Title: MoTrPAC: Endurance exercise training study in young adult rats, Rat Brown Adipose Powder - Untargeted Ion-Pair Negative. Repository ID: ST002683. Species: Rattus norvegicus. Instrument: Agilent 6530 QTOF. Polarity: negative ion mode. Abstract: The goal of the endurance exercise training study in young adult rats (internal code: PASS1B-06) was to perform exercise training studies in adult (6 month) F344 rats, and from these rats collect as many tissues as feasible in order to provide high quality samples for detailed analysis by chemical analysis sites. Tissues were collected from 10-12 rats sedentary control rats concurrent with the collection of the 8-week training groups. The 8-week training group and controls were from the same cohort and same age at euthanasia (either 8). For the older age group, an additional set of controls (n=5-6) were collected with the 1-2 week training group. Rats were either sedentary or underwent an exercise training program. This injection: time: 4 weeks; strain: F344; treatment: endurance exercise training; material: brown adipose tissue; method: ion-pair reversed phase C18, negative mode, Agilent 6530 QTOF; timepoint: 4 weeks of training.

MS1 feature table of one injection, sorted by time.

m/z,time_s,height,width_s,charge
658.942,155,3.2e3,14,-
378.905,155,3.1e3,15,-
511.951,155,2.7e3,17,-
334.977,155,2.6e3,15,-
249.979,155,2.6e3,17,-
662.987,155,2.5e3,15,-
512.933,155,2.2e3,14,-
532.926,156,3.0e3,21,-
552.887,156,2.8e3,17,-
534.920,156,2.7e3,17,-
632.889,156,2.6e3,14,-
429.949,156,2.6e3,16,-
634.887,156,2.3e3,15,-
480.985,157,1.0e4,16,1
516.955,157,5.5e3,15,1
498.983,157,5.5e3,16,1
340.995,157,4.6e3,15,-
598.958,157,4.3e3,14,-
558.966,157,4.2e3,17,1
396.877,157,3.8e3,11,-
714.960,157,3.7e3,11,-
592.938,157,3.6e3,14,-
616.923,157,3.4e3,15,-
368.923,157,3.3e3,22,-
176.988,157,2.6e3,9,-
610.908,157,2.5e3,17,-
650.926,157,2.5e3,10,-
556.869,157,2.3e3,12,-
392.965,158,8.2e3,18,-
422.998,158,5.5e3,16,-
416.978,158,4.7e3,17,-
621.001,158,4.2e3,13,-
510.935,158,4.0e3,15,-
505.001,158,4.0e3,15,-
394.962,158,3.3e3,17,-
674.942,158,2.7e3,16,-
267.936,158,2.5e3,19,-
435.964,158,2.4e3,18,-
390.861,158,2.3e3,11,-
475.972,158,2.2e3,19,-
587.006,158,2.1e3,12,-
656.952,159,3.0e3,14,-
412.932,159,2.7e3,12,-
210.923,159,2.6e3,13,-
410.939,159,2.5e3,21,-
314.873,159,2.5e3,16,-
223.021,159,2.2e3,12,-
434.951,160,5.0e3,16,-
450.923,160,3.1e3,20,-
557.972,160,2.8e3,16,-
370.920,160,2.3e3,23,-
374.927,161,2.6e3,19,-
440.968,161,2.4e3,25,-
352.948,162,2.2e3,20,-
347.948,165,2.3e3,13,-
305.023,176,4.1e3,14,-
287.050,177,3.1e3,11,-
129.061,180,5.7e3,10,1
327.005,180,2.4e3,13,-
387.118,185,4.5e3,8,1
358.946,187,2.8e3,12,-
492.941,189,2.5e3,8,-
358.952,189,2.5e3,12,-
376.918,189,2.3e3,28,-
234.866,192,2.3e3,33,-
276.942,193,3.9e3,20,-
436.948,193,2.6e3,27,-
576.939,194,2.7e3,15,-
176.988,194,2.3e3,33,-
230.872,194,2.2e3,15,-
574.949,195,2.8e3,36,-
476.962,196,3.1e3,34,-
638.971,196,2.2e3,21,-
217.854,197,3.5e3,29,-
390.861,197,2.2e3,35,-
552.882,198,2.4e3,32,-
378.907,198,2.4e3,13,-
334.977,199,3.4e3,31,-
412.934,199,2.2e3,34,-
440.967,202,3.2e3,31,-
296.901,202,2.6e3,37,-
576.931,202,2.6e3,13,1
616.926,202,2.1e3,33,-
396.876,203,2.2e3,36,-
494.935,205,2.8e3,35,-
340.995,206,5.4e3,32,-
370.918,207,2.6e3,39,-
598.957,209,3.2e3,33,1
492.944,209,3.0e3,25,-
232.870,210,5.4e3,39,-
534.921,210,3.1e3,35,-
498.983,211,5.4e3,33,-
267.935,211,4.6e3,28,-
429.949,211,3.2e3,35,-
158.939,212,8.1e3,35,-
434.951,212,4.7e3,37,-
189.957,212,3.1e3,33,-
435.965,212,2.9e3,32,-
118.927,212,2.6e3,25,-
592.940,212,2.5e3,35,-
